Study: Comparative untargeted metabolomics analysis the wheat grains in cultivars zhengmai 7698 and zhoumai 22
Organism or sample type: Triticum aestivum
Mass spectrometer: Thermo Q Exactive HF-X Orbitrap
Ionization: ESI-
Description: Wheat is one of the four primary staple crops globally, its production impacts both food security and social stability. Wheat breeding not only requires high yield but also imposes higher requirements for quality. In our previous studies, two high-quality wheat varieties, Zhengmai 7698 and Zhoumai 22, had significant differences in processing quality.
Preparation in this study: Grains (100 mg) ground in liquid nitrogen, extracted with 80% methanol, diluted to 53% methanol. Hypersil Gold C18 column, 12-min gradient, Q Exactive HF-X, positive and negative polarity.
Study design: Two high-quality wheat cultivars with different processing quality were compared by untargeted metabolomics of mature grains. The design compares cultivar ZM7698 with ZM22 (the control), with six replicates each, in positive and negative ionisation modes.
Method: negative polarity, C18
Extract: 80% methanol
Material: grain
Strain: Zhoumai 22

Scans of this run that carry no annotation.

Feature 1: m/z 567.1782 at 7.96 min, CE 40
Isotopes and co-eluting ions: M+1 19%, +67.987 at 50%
112.9844 (999)
130.9836 (99)
158.9795 (180)
174.9576 (77)
180.9744 (161)
226.9686 (118)
248.9631 (82)
277.2216 (62)
295.2280 (288)
300.9882 (416)
317.2142 (67)
363.2145 (376)
431.2054 (107)
473.1819 (59)

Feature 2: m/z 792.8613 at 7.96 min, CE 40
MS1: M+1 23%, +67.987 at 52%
65.9426 (171)
224.1318 (198)
250.1688 (277)
300.9671 (466)
301.0086 (999)
710.7258 (527)

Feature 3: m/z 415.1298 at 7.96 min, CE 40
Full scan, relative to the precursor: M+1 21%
52.0737 (22)
78.9585 (25)
167.0884 (27)
185.0777 (303)
278.9156 (34)
300.9769 (106)
301.0182 (32)
395.0053 (39)
399.1057 (40)
415.1293 (999)

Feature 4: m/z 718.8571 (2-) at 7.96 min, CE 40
108.1914 (186)
132.4243 (175)
174.9551 (334)
198.1379 (168)
217.8594 (181)
225.1278 (174)
265.1469 (499)
301.0025 (999)
301.9167 (186)
644.6695 (199)
711.1564 (279)
1251.5607 (215)

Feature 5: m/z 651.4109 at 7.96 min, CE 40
68.9026 (305)
113.0505 (328)
123.9770 (401)
132.0421 (318)
203.1985 (319)
265.1495 (773)
301.0047 (999)
501.3368 (345)
574.3739 (352)

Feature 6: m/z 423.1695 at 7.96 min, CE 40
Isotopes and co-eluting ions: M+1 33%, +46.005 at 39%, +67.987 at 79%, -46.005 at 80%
75.9941 (62)
190.9906 (78)
218.9840 (153)
278.9904 (81)
300.9967 (605)
310.0006 (62)
342.9820 (64)
349.1750 (73)
377.1655 (622)
403.0117 (71)
423.1689 (999)

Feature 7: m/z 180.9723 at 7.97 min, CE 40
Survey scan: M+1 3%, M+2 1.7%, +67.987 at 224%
59.0127 (24)
68.9952 (13)
71.0126 (24)
73.0289 (11)
84.9902 (10)
89.0231 (23)
92.9196 (15)
101.0230 (30)
112.9611 (17)
112.9846 (999)
132.9908 (12)
149.0103 (11)
151.0044 (16)
166.0264 (24)

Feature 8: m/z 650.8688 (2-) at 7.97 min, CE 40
108.6385 (88)
174.9550 (323)
184.0113 (108)
215.8519 (117)
215.8720 (999)
242.9450 (134)
265.1484 (312)
296.5149 (92)
300.9825 (287)
333.1373 (105)
378.9189 (134)

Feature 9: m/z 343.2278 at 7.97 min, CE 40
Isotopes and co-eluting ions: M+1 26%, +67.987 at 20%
59.0130 (88)
97.0317 (79)
172.8299 (75)
214.7497 (999)
214.9953 (93)
233.1566 (144)
244.0333 (93)
262.9979 (124)
281.2325 (200)
299.2403 (191)
300.9857 (342)
302.9921 (304)
322.9976 (242)
325.2228 (104)

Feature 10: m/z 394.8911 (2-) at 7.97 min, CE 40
62.5876 (34)
96.9590 (571)
102.9477 (75)
146.9376 (171)
180.9143 (35)
190.9279 (145)
258.9204 (41)
265.1185 (48)
265.1480 (999)
301.0007 (102)
351.1666 (15)
354.9903 (16)
375.0006 (15)
711.3030 (23)

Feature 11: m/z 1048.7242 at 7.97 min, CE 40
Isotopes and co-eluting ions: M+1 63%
96.9599 (460)
108.8610 (144)
216.8941 (310)
216.9155 (463)
216.9348 (274)
265.1479 (878)
300.9400 (124)
300.9911 (999)
301.0346 (133)
371.1496 (124)
506.9853 (126)
711.3564 (237)
1024.0618 (155)
1031.0348 (135)

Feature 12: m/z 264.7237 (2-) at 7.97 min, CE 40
96.9590 (999)
216.1543 (29)
216.1810 (25)
300.9699 (11)
301.0058 (11)

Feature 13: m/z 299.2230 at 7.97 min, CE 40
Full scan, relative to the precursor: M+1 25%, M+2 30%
94.9247 (68)
150.9888 (78)
182.9879 (71)
185.0085 (139)
216.1609 (238)
218.9887 (71)
237.2249 (119)
238.9969 (163)
250.9966 (94)
259.0027 (121)
278.9908 (231)
281.2122 (524)
282.9996 (133)
299.2257 (999)

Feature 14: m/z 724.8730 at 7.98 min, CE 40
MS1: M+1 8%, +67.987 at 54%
69.9015 (188)
216.0081 (999)
216.0353 (941)
295.8470 (224)
300.9958 (430)
309.1852 (220)
597.3973 (219)

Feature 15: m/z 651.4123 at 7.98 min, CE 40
56.6068 (120)
62.5254 (358)
71.1936 (123)
84.6491 (133)
150.7498 (123)
174.9565 (208)
265.1508 (154)
300.9916 (999)

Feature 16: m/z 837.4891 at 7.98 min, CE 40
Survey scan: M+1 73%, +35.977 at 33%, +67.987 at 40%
62.9892 (420)
65.8870 (413)
103.1095 (427)
159.1468 (553)
196.1497 (453)
267.1543 (499)
279.2365 (808)
300.9811 (999)
315.2260 (465)
450.0112 (568)
697.8885 (505)

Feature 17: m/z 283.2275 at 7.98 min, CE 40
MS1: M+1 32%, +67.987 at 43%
157.0881 (37)
166.9937 (31)
194.9708 (34)
194.9889 (51)
202.9948 (48)
214.9942 (64)
216.9893 (136)
222.9824 (44)
223.0041 (36)
242.9883 (54)
262.9953 (66)
265.2196 (52)
268.0410 (39)
283.2284 (999)

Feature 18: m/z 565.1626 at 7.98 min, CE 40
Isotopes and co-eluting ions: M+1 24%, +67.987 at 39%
89.0238 (142)
90.8995 (120)
112.9845 (999)
137.9756 (127)
157.0124 (324)
180.9735 (122)
196.0762 (116)
293.2157 (162)
300.9619 (135)
300.9995 (382)
361.2046 (233)

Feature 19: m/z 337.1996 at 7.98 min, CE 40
96.9595 (62)
97.0649 (57)
104.9842 (37)
132.9795 (68)
225.2232 (39)
228.9917 (41)
251.2042 (39)
256.9867 (37)
269.2125 (999)
276.9920 (70)
291.1964 (48)
296.9995 (103)
300.9780 (55)
316.9880 (66)

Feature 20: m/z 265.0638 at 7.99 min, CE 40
96.9589 (999)
214.9411 (33)

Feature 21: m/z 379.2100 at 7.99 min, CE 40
96.9590 (17)
118.9652 (52)
146.9603 (483)
160.9761 (20)
174.9186 (11)
174.9554 (999)
242.9435 (238)
265.1487 (25)
300.9953 (24)
311.1688 (11)
315.1949 (11)
349.1681 (10)
358.9919 (10)

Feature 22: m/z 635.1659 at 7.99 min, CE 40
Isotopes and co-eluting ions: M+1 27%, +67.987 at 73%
105.0976 (115)
112.9855 (125)
276.1138 (116)
300.9863 (999)

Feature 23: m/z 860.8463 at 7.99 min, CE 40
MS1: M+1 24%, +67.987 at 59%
63.9152 (95)
93.1244 (119)
140.9883 (109)
159.1894 (121)
214.1301 (999)
214.1567 (567)
300.9666 (203)
301.0091 (291)
380.1331 (96)

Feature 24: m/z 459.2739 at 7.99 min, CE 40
96.9600 (130)
135.0456 (190)
167.8938 (99)
193.8542 (96)
265.1476 (473)
300.9706 (490)
301.0148 (362)
323.1111 (143)
391.2861 (552)
399.2238 (311)
459.2701 (999)

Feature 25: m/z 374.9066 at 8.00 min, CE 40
81.0335 (260)
102.9557 (999)
112.9845 (231)
122.0377 (252)
170.9459 (117)
214.9590 (85)
214.9940 (252)
216.8867 (114)
216.9081 (147)
238.9350 (183)
301.0022 (125)
314.9919 (80)
331.3423 (158)
333.3162 (823)

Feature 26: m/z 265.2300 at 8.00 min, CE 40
96.9590 (999)
214.7963 (31)

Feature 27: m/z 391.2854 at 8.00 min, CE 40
72.9946 (37)
96.9595 (46)
182.2278 (37)
255.2360 (58)
265.1518 (105)
266.9896 (40)
300.9734 (245)
301.0163 (93)
302.9938 (50)
323.1106 (44)
330.9836 (48)
350.9928 (40)
371.0147 (37)
391.2853 (999)

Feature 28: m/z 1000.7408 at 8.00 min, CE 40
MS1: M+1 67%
279.2330 (999)
300.9759 (741)
301.0172 (270)
327.7718 (120)
709.5945 (222)
1000.7416 (617)

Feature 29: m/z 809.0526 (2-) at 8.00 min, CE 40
151.6078 (137)
206.9572 (159)
255.2318 (464)
300.9788 (999)
301.0214 (333)
709.6210 (448)
762.9546 (160)
1116.1588 (190)

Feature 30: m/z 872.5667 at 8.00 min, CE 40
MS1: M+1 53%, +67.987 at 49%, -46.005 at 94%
211.1118 (107)
215.0481 (265)
215.0735 (999)
260.7592 (92)
300.9839 (323)
647.4575 (104)
663.9775 (117)

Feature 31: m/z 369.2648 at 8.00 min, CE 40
57.0335 (91)
59.0010 (82)
104.0275 (77)
136.9332 (358)
146.9620 (194)
164.9267 (999)
174.9553 (372)
215.0347 (247)
215.0733 (347)
232.9177 (305)
300.9804 (125)
309.2498 (182)
328.9905 (233)
348.9999 (245)

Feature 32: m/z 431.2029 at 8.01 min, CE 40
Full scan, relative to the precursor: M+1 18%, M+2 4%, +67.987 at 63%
99.0085 (94)
112.9845 (841)
114.9886 (91)
130.9839 (108)
158.9780 (365)
171.1041 (154)
215.1493 (506)
226.9670 (201)
277.2167 (290)
295.2285 (399)
300.9873 (143)
317.2114 (86)
363.2151 (999)
399.2249 (129)

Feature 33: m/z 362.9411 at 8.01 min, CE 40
114.9880 (40)
130.9825 (103)
158.9778 (230)
171.1020 (282)
195.1382 (60)
215.1188 (29)
215.1563 (40)
216.9102 (30)
226.9659 (111)
277.2176 (454)
294.2173 (45)
295.1931 (35)
295.2281 (999)
317.2101 (231)

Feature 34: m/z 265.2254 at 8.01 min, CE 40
96.9590 (999)

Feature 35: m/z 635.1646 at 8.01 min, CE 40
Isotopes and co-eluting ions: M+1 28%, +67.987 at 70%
112.9859 (124)
217.2706 (106)
300.9938 (999)
322.3428 (99)
467.2544 (93)

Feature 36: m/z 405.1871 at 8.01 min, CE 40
86.9156 (189)
112.9857 (497)
132.9792 (265)
141.8151 (232)
167.9963 (223)
193.9093 (199)
240.9927 (339)
261.0015 (248)
269.2130 (999)
300.9688 (678)
301.0125 (802)
324.0293 (204)
337.2010 (908)
365.0072 (318)

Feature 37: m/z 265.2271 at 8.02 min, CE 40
79.9564 (11)
96.9590 (999)

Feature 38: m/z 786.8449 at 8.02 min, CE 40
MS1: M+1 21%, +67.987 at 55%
297.1351 (432)
300.9770 (999)
301.0137 (781)
431.4283 (456)
496.4548 (512)

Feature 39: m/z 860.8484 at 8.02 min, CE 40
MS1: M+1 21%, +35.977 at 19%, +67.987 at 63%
300.9402 (249)
301.0015 (999)
329.9545 (224)
560.5541 (225)
619.0535 (253)

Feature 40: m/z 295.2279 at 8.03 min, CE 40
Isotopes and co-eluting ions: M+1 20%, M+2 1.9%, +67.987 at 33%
59.0128 (5)
114.9888 (11)
130.9840 (17)
158.9778 (36)
171.1019 (181)
195.1385 (22)
214.9707 (14)
214.9970 (35)
277.1839 (12)
277.2173 (272)
295.2278 (999)

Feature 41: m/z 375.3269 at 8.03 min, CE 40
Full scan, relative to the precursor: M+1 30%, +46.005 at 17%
81.0334 (21)
102.9557 (38)
112.9841 (10)
122.0377 (6)
217.9705 (13)
238.9311 (10)
331.3403 (12)
333.3168 (69)
375.3270 (999)

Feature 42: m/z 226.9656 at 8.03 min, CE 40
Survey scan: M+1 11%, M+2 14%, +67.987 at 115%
70.9979 (36)
86.9934 (75)
92.9953 (45)
102.9879 (105)
114.9877 (150)
130.9826 (744)
140.9960 (43)
142.9917 (108)
158.9777 (999)
162.9998 (79)
178.9939 (79)
181.0721 (50)
187.0011 (41)
206.9896 (84)

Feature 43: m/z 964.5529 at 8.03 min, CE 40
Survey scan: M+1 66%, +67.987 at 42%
79.0434 (586)
112.9849 (542)
300.9715 (999)
301.0107 (939)
378.4413 (503)
465.0785 (554)
466.1212 (525)
483.1269 (506)
536.8595 (523)
722.8932 (464)
744.5846 (511)

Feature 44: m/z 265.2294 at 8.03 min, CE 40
79.9565 (12)
96.9590 (999)

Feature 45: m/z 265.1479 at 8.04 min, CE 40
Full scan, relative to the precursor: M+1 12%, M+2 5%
96.9589 (705)
265.1479 (999)

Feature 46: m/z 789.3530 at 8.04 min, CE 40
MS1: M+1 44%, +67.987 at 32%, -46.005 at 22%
125.1652 (97)
163.0267 (104)
227.8780 (105)
300.9901 (999)
710.1295 (304)
746.4190 (108)

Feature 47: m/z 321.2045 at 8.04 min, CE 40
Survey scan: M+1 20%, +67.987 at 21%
76.0223 (21)
174.9580 (83)
212.9965 (24)
225.1895 (35)
252.9924 (91)
253.2173 (183)
254.9897 (50)
260.1361 (28)
273.1874 (40)
280.9866 (50)
321.2047 (999)

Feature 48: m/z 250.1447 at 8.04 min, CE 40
76.9164 (25)
112.9846 (674)
113.9879 (616)
121.9698 (22)
150.1754 (23)
220.1521 (21)
250.1450 (999)

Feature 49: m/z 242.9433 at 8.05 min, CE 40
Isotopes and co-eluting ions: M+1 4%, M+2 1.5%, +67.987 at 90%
118.9651 (145)
146.9602 (718)
160.9759 (29)
174.9553 (999)
174.9927 (11)
202.9922 (11)
222.9987 (10)

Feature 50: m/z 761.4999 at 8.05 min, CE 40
74.9385 (80)
106.0280 (81)
152.9965 (74)
214.7531 (999)
231.7992 (75)
279.2360 (101)
300.9720 (155)
301.0113 (157)
434.1523 (75)
576.6013 (82)
643.1418 (77)

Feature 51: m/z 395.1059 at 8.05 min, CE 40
96.9589 (816)
102.9476 (625)
146.9376 (816)
174.9569 (108)
190.9277 (814)
215.9639 (198)
215.9901 (357)
258.9201 (149)
265.1480 (999)
300.9854 (163)
334.9988 (75)
351.1703 (54)
374.9980 (73)
395.1066 (573)

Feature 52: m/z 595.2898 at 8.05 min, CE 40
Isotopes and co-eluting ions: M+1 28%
51.0012 (147)
78.9584 (255)
112.9853 (225)
152.9967 (635)
165.0031 (139)
221.7629 (142)
241.0145 (144)
245.2734 (160)
279.2371 (438)
300.9871 (512)
369.0582 (178)
391.2875 (257)
459.2775 (385)
595.2916 (999)

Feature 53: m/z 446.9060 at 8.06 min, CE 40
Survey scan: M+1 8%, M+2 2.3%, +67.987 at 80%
118.9664 (34)
146.9602 (496)
160.9773 (16)
174.9305 (28)
174.9554 (999)
225.0099 (15)
242.9171 (15)
242.9434 (475)
300.9760 (32)
310.9316 (64)
379.1845 (11)

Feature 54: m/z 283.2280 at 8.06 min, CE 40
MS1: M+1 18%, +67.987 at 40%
116.9946 (46)
141.0912 (34)
166.9922 (60)
178.9933 (46)
179.0119 (36)
194.9867 (50)
214.9921 (64)
216.9892 (79)
242.9876 (98)
254.9871 (59)
262.9941 (107)
265.2170 (60)
268.0356 (33)
283.2285 (999)

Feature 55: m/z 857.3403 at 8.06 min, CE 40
282.0621 (133)
300.9972 (999)
363.0224 (128)
709.9080 (335)
710.0357 (194)

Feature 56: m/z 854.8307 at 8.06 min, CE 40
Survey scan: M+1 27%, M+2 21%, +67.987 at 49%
300.9853 (999)
506.9507 (116)
578.5911 (129)
710.2524 (334)

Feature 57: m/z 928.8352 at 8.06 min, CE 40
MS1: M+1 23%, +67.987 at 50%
141.1177 (174)
151.9800 (158)
217.0810 (407)
217.1066 (999)
300.9827 (311)
326.7606 (167)
394.0845 (170)

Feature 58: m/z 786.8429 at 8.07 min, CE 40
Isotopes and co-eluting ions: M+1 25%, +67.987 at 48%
63.0541 (165)
81.0016 (150)
300.9612 (352)
301.0028 (999)
503.9616 (171)
709.9333 (297)

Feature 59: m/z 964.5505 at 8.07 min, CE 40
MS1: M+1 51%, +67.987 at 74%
94.9896 (129)
204.8423 (129)
300.9886 (999)
709.5080 (203)

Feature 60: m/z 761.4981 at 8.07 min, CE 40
78.9585 (364)
108.0283 (337)
214.1219 (438)
271.2305 (405)
279.2367 (706)
296.8631 (369)
300.9507 (301)
301.0011 (999)
356.1320 (319)
373.0382 (293)
516.2954 (328)

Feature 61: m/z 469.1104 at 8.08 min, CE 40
96.9587 (315)
112.9845 (404)
206.0574 (66)
248.9640 (89)
265.1480 (999)
300.9774 (165)
333.1395 (216)
333.2046 (539)
449.0079 (60)

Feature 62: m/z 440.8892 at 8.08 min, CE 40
129.8547 (70)
146.9603 (572)
172.7882 (56)
174.9555 (999)
208.0275 (66)
300.9641 (127)
301.0027 (227)
304.9135 (881)
372.2796 (78)
376.6770 (67)
421.0017 (94)

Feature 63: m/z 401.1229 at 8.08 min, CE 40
60.9505 (44)
68.0453 (42)
96.9589 (284)
112.9847 (233)
213.7854 (519)
213.8112 (231)
265.1478 (747)
300.9843 (195)
333.1396 (182)
333.2049 (999)
340.9959 (42)
355.1874 (111)
380.9991 (61)

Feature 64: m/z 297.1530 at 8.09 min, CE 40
92.9275 (13)
132.9813 (23)
160.9750 (39)
183.0115 (230)
183.1384 (51)
184.0191 (92)
197.0307 (10)
197.1564 (20)
216.0091 (31)
228.9924 (23)
256.9828 (34)
276.9892 (32)
279.2329 (105)
297.1533 (999)

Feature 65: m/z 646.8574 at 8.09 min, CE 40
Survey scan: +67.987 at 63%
52.1729 (464)
62.3556 (621)
81.5042 (507)
88.5922 (546)
89.1727 (467)
98.7051 (493)
108.7616 (530)
116.3833 (451)
151.2737 (487)
203.9879 (523)
204.7260 (514)
220.9112 (999)
300.9968 (818)

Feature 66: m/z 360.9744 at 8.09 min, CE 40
84.9011 (85)
87.8914 (80)
89.0233 (972)
112.9853 (199)
157.0111 (999)
216.8064 (801)
252.9926 (229)
293.1806 (209)
293.2173 (562)
301.0025 (264)
315.1974 (180)
320.9998 (124)
340.9879 (196)

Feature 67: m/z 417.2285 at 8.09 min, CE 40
60.9128 (96)
98.0004 (226)
98.8827 (98)
108.0137 (105)
198.0340 (109)
280.9196 (126)
300.9832 (776)
372.8963 (111)
373.2430 (126)
397.0023 (154)
399.2235 (140)
404.2592 (114)
417.2341 (999)

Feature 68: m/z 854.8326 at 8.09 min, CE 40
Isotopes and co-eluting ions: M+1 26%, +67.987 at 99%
300.9967 (999)
330.9906 (137)
385.1905 (137)
709.6494 (220)

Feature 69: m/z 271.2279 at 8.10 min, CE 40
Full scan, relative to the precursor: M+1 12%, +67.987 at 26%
99.0812 (15)
116.9958 (12)
127.8734 (9)
183.0085 (13)
187.0006 (10)
202.9942 (16)
204.9911 (34)
211.0011 (10)
223.0009 (16)
225.2248 (26)
231.0103 (12)
250.9962 (25)
253.2197 (10)
271.2280 (999)

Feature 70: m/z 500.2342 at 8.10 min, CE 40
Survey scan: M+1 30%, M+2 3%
120.0326 (11)
122.0246 (11)
133.0392 (26)
148.0283 (11)
205.0990 (11)
216.0806 (20)
224.0615 (13)
252.0678 (14)
280.1246 (13)
300.9930 (16)
309.1337 (13)
312.1116 (29)
472.2286 (40)
500.2342 (999)

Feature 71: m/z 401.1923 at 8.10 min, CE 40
96.9599 (60)
104.9538 (23)
112.9848 (75)
216.1748 (93)
216.2010 (61)
265.1481 (178)
265.2191 (35)
285.1856 (36)
287.2053 (22)
333.1374 (55)
333.1606 (37)
333.2051 (999)
340.9960 (22)
381.0027 (26)

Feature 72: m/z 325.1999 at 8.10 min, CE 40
96.9596 (109)
183.0114 (478)
183.1764 (104)
197.0288 (154)
211.2085 (256)
216.2687 (152)
249.2254 (253)
257.2117 (999)
264.9939 (261)
265.1514 (146)
284.9991 (195)
293.2167 (343)
301.0002 (226)
304.9848 (146)

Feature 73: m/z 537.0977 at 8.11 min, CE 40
74.8955 (60)
96.9597 (108)
112.9846 (419)
167.8218 (60)
180.9728 (61)
248.9607 (129)
265.1482 (389)
300.9958 (205)
313.1560 (65)
316.9524 (72)
333.1372 (274)
333.2044 (999)
401.1980 (213)
508.4291 (66)

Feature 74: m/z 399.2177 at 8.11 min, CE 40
98.0007 (730)
99.0081 (438)
102.9566 (609)
149.8210 (234)
163.0682 (256)
223.0395 (280)
262.9966 (262)
288.2978 (236)
299.2056 (259)
301.2163 (999)
338.9926 (548)
353.1891 (401)
358.9987 (236)
378.9858 (255)

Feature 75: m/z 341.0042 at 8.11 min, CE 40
59.0130 (877)
71.0134 (525)
89.0242 (906)
116.9951 (363)
179.0563 (482)
216.9922 (999)
236.9983 (756)
252.9917 (734)
254.9898 (426)
272.2345 (341)
280.9875 (705)
300.9725 (738)
301.0141 (995)
321.0012 (348)

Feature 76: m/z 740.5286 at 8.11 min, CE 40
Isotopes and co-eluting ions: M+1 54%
68.8805 (64)
78.9590 (76)
79.1109 (70)
119.1061 (64)
213.9542 (999)
255.2354 (141)
277.2180 (310)
300.9869 (309)

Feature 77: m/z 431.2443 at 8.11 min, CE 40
99.0080 (132)
112.9844 (484)
114.9885 (234)
130.9832 (504)
158.9778 (999)
177.7836 (118)
226.9663 (618)
284.2367 (108)
295.2320 (375)
300.9992 (196)
314.9909 (106)
363.2199 (450)
399.2202 (516)
431.2497 (301)

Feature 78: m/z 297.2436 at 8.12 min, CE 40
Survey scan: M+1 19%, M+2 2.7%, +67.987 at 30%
160.9776 (9)
169.1229 (36)
183.0116 (33)
183.1385 (81)
184.0187 (13)
185.1205 (7)
197.1571 (7)
214.0638 (37)
229.1839 (9)
256.9874 (6)
276.9952 (9)
279.2329 (95)
295.2279 (10)
297.2434 (999)

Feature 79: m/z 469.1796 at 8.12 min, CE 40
96.9599 (68)
97.0539 (24)
112.9845 (241)
180.9746 (27)
206.0593 (24)
265.1476 (213)
300.9729 (55)
333.1383 (86)
333.1559 (45)
333.2050 (999)
372.8142 (26)
401.1960 (102)

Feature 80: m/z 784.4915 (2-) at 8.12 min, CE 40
152.9944 (557)
156.4698 (174)
250.9546 (175)
279.2336 (404)
281.2482 (944)
300.9757 (999)
301.0175 (336)
489.5615 (212)
697.4860 (322)
710.1393 (498)
1127.8190 (200)
1242.0922 (201)

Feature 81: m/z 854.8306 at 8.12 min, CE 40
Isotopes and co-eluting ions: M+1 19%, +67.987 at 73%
115.8580 (173)
138.9503 (178)
258.7874 (177)
300.9958 (999)
711.3578 (267)
733.3195 (181)

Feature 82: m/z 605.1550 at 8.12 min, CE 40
52.9214 (128)
300.9904 (999)
333.2076 (249)
441.9790 (140)
553.9189 (172)

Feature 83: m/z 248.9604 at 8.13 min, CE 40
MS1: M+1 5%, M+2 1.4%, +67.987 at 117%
112.9845 (999)
180.9720 (36)
214.9353 (38)

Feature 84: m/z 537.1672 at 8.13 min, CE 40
96.9595 (81)
112.9845 (532)
214.8733 (725)
248.9615 (152)
265.1480 (429)
275.3427 (56)
285.1871 (93)
300.9665 (104)
301.0067 (122)
333.1392 (141)
333.2050 (999)
401.1968 (183)

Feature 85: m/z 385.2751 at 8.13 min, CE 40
112.9845 (999)
180.9724 (172)
248.9605 (148)
385.2804 (12)

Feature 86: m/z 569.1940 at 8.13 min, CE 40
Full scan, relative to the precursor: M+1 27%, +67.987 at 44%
57.0643 (71)
78.9171 (64)
112.9845 (558)
180.9734 (69)
213.9145 (999)
213.9398 (181)
276.0296 (70)
290.0146 (81)
294.7664 (67)
297.2469 (177)
300.9733 (199)
301.0146 (176)
365.2350 (177)

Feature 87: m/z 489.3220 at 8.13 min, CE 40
99.0080 (159)
112.9851 (97)
120.9618 (230)
148.9559 (999)
171.1484 (96)
216.9463 (296)
284.9318 (431)
301.0011 (431)
316.1301 (95)
352.9217 (151)
353.2319 (102)
399.2213 (201)
421.2061 (168)
489.3269 (726)

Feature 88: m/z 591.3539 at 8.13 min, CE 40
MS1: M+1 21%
112.9845 (999)
114.9897 (211)
155.0785 (122)
179.1323 (140)
180.9737 (129)
182.9767 (153)
214.8357 (858)
214.8619 (739)
248.9637 (348)
250.9680 (239)
300.9730 (289)
355.9084 (112)
528.6761 (138)

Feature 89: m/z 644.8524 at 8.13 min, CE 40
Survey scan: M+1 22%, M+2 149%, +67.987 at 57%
53.0793 (433)
54.0743 (405)
61.0509 (392)
83.8756 (439)
117.1018 (483)
133.8545 (410)
300.9809 (999)
301.0400 (593)
441.0745 (470)
588.1439 (455)

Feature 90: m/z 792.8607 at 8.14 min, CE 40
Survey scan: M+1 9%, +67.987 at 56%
112.9857 (173)
270.2342 (171)
300.9780 (999)
427.4965 (192)
630.6440 (212)
631.7753 (181)
654.2910 (182)
710.1673 (333)

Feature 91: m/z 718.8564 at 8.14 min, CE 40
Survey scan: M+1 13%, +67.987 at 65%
62.0077 (67)
174.9573 (113)
215.1177 (999)
300.9763 (203)
321.7222 (82)
618.7113 (83)
